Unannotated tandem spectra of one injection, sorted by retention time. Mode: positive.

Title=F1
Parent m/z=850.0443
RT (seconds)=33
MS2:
175.9969; 4 | 245.9351; 6 | 248.9125; 4 | 282.8026; 3
299.9311; 5 | 356.9391; 4 | 411.9443; 3 | 451.9530; 5
563.9719; 4 | 675.9767; 12 | 807.9989; 100 | 809.0131; 17
809.9954; 4 | 850.0499; 24

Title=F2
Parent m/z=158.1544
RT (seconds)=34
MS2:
97.9889; 7 | 98.1038; 6 | 103.0923; 7 | 106.9925; 18
115.9667; 9 | 125.0038; 26 | 133.9767; 9 | 139.9503; 11
140.1069; 10 | 145.0391; 6 | 158.1540; 100

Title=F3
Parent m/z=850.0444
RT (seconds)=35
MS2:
185.1045; 4 | 245.9255; 5 | 517.0331; 5 | 543.9646; 11
655.9701; 7 | 656.0043; 5 | 675.9756; 22 | 711.4286; 5
766.9837; 5 | 807.8646; 8 | 808.0002; 100 | 808.9365; 5
809.0062; 15 | 850.0516; 23

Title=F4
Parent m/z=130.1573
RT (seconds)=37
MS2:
78.9896; 7 | 84.9535; 7 | 98.0569; 10 | 106.9917; 5
111.0798; 7 | 130.1581; 100

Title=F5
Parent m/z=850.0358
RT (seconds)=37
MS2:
245.9361; 5 | 319.9377; 4 | 401.9597; 3 | 451.9331; 3
551.1441; 3 | 568.9243; 3 | 656.7157; 3 | 675.9788; 16
677.9735; 5 | 807.9081; 6 | 807.9972; 100 | 809.0023; 10
810.0139; 6 | 850.0413; 18

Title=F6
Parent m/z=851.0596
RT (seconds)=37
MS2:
245.9352; 6 | 246.9223; 7 | 319.9408; 6 | 340.9204; 5
431.9428; 6 | 432.9363; 5 | 451.9539; 6 | 543.9636; 12
563.9719; 13 | 670.6594; 4 | 675.9779; 9 | 765.9645; 4
807.9998; 100 | 809.0034; 14

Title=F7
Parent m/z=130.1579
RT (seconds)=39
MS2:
84.0785; 4 | 84.9615; 5 | 86.0582; 6 | 87.0537; 7
102.0913; 6 | 102.9684; 5 | 108.9592; 8 | 118.0561; 5
130.1582; 100

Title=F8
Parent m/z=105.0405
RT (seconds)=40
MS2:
77.0385; 100 | 86.0598; 32 | 95.0479; 89

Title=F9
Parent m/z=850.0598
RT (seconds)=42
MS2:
173.9760; 6 | 221.9497; 5 | 247.9268; 8 | 451.9579; 18
452.2408; 6 | 513.9588; 7 | 543.9554; 9 | 563.9712; 10
655.9662; 9 | 675.9856; 15 | 765.9507; 11 | 807.8995; 9
808.0038; 100 | 809.0096; 19

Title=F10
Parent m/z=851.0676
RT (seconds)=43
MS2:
323.0486; 3 | 341.1071; 2 | 391.9341; 3 | 524.9631; 3
549.7960; 3 | 612.6965; 3 | 651.7407; 3 | 655.9730; 4
675.9775; 12 | 679.8103; 4 | 765.9521; 3 | 808.0067; 100
808.0801; 4 | 809.0048; 15

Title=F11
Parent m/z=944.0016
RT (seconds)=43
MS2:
129.0539; 8 | 140.0708; 6 | 217.0772; 6 | 266.8859; 6
337.1003; 6 | 389.8392; 5 | 429.8355; 6 | 465.7740; 5
571.5409; 6 | 713.3651; 8 | 730.8495; 7 | 775.1674; 8
776.8818; 8 | 943.9914; 100

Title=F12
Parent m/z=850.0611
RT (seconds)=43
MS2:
98.9753; 3 | 171.9885; 3 | 185.9476; 3 | 197.9959; 4
309.9832; 3 | 359.9457; 4 | 628.9983; 4 | 675.9766; 4
694.0161; 4 | 724.7918; 3 | 760.4637; 3 | 807.9999; 100
809.0056; 17 | 850.0585; 18

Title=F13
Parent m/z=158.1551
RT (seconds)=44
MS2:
83.0098; 5 | 85.0619; 4 | 90.9480; 7 | 91.0554; 5
97.0325; 12 | 98.9802; 10 | 102.0944; 10 | 105.0388; 9
106.9895; 5 | 114.0400; 10 | 124.9988; 19 | 140.1080; 7
147.0456; 7 | 158.1538; 100

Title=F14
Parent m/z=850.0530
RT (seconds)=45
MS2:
337.1273; 3 | 359.9472; 3 | 427.9153; 2 | 523.9598; 4
543.9572; 4 | 563.9676; 4 | 655.9717; 4 | 675.9741; 7
765.9424; 3 | 807.8990; 5 | 807.9996; 100 | 809.0035; 15
810.9558; 3 | 850.0457; 19

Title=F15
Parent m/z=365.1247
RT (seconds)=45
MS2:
116.8404; 24 | 118.9740; 39 | 132.0907; 19 | 150.0266; 19
151.0747; 27 | 243.0805; 20 | 251.1267; 20 | 276.3405; 27
311.2080; 24 | 329.3282; 100 | 342.1953; 26 | 357.8676; 30
363.0627; 22 | 363.2430; 27

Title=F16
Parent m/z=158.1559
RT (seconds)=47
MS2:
76.9509; 6 | 77.0346; 9 | 78.9968; 15 | 81.0695; 6
84.0451; 8 | 102.0926; 14 | 103.0801; 6 | 115.9640; 9
115.9917; 6 | 125.0024; 16 | 128.9546; 10 | 139.0760; 6
143.0352; 6 | 158.1540; 100

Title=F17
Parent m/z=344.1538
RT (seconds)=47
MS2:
95.0453; 3 | 105.0331; 23 | 106.0358; 4 | 163.0010; 5
163.0755; 100 | 164.0800; 24 | 185.0224; 2 | 187.1136; 2
195.8349; 3 | 286.9792; 3 | 294.9357; 2 | 322.9750; 2
326.0177; 3 | 342.2875; 2

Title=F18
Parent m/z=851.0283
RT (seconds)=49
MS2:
182.9666; 5 | 236.9604; 4 | 243.1219; 4 | 245.9390; 5
248.9146; 4 | 348.9812; 4 | 471.9704; 6 | 478.7453; 4
543.9564; 4 | 675.9880; 9 | 766.9569; 5 | 807.9207; 6
808.0002; 100 | 809.0083; 12

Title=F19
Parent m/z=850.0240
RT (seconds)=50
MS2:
175.9891; 6 | 236.9677; 4 | 319.9354; 8 | 359.9399; 5
431.9416; 8 | 543.9648; 8 | 563.9568; 8 | 574.0088; 4
655.9800; 6 | 675.9814; 15 | 693.9883; 7 | 808.0023; 100
809.0057; 24 | 810.0004; 5

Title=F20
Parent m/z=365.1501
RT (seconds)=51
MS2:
107.0696; 90 | 139.0037; 59 | 149.0212; 56 | 151.0976; 59
167.0355; 62 | 169.0359; 56 | 234.0640; 62 | 243.0964; 100
268.1391; 82 | 277.9855; 77 | 287.1490; 77 | 294.1509; 90
315.0829; 77 | 363.2819; 64

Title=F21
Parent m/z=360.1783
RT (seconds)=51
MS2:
91.0522; 2 | 105.0328; 17 | 106.0380; 2 | 123.0445; 2
142.0204; 2 | 149.0241; 2 | 162.9545; 2 | 163.0760; 100
164.0818; 12 | 200.1141; 2 | 241.0454; 2 | 250.8971; 2
328.0388; 2 | 335.0582; 2

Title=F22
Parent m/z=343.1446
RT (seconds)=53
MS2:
105.0325; 24 | 106.0343; 2 | 117.0198; 3 | 119.9561; 4
130.9990; 3 | 163.0455; 6 | 163.0752; 100 | 164.0783; 15
214.0816; 3 | 215.0259; 3 | 236.0950; 5 | 239.0987; 4
266.8449; 3 | 319.0021; 3

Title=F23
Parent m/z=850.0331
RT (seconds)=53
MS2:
108.1339; 3 | 175.9892; 2 | 244.9180; 2 | 431.9666; 3
563.9717; 2 | 583.9784; 3 | 675.9757; 12 | 676.9875; 3
692.9557; 2 | 726.3281; 3 | 747.9496; 2 | 807.9982; 100
809.0033; 13 | 810.9833; 2

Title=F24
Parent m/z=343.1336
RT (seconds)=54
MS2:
104.9642; 2 | 105.0325; 23 | 163.0752; 100 | 164.0795; 15
192.9716; 3 | 193.0443; 3 | 266.2162; 2 | 267.0602; 2
298.9221; 2 | 301.0092; 2 | 301.1408; 2 | 336.8608; 2
341.2699; 3 | 341.3680; 2

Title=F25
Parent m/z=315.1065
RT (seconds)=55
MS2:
105.0072; 1 | 105.0338; 11 | 139.0065; 1 | 149.0598; 100
150.0622; 11 | 173.1333; 1 | 177.0085; 1 | 257.0844; 1
263.0101; 1 | 265.8936; 1 | 297.2082; 1 | 313.2352; 1

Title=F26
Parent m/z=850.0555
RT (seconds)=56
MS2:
245.9347; 6 | 247.9319; 5 | 339.9389; 6 | 451.9532; 4
523.9495; 4 | 675.9835; 13 | 694.0132; 5 | 765.9449; 5
807.9183; 6 | 808.0023; 100 | 808.9244; 5 | 809.0021; 16
810.0093; 5 | 850.0466; 28

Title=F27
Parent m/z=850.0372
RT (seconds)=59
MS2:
175.9903; 5 | 236.9591; 5 | 248.9156; 6 | 254.9737; 4
269.9409; 4 | 339.9398; 4 | 471.9632; 5 | 675.9775; 13
714.8229; 4 | 765.9564; 5 | 807.9003; 9 | 808.0005; 100
809.0098; 9 | 809.9988; 4

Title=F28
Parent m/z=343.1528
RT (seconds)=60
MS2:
105.0327; 52 | 117.0112; 4 | 123.1138; 8 | 162.8711; 4
163.0751; 100 | 164.0769; 23 | 197.1030; 4 | 207.0304; 4
281.0050; 5 | 285.0600; 4 | 299.1862; 6 | 301.1534; 5
341.2284; 6 | 341.3044; 5

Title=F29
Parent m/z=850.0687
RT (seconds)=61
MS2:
230.9350; 5 | 243.9474; 4 | 246.9157; 6 | 247.9434; 4
320.9093; 4 | 339.9424; 5 | 563.9672; 13 | 675.9900; 15
676.9873; 8 | 765.9579; 7 | 807.9975; 100 | 808.9992; 14
809.0460; 7 | 810.0136; 4

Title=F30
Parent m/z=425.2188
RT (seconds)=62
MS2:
114.0675; 5 | 173.0739; 6 | 180.9930; 13 | 189.0748; 6
288.9169; 6 | 311.1230; 6 | 312.1464; 9 | 314.2189; 7
321.0815; 11 | 328.1612; 6 | 365.2025; 6 | 368.8670; 6
423.1530; 6 | 425.2148; 100

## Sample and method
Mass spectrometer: maXis
Run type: blank
Project: Danone fermentation study
Accession: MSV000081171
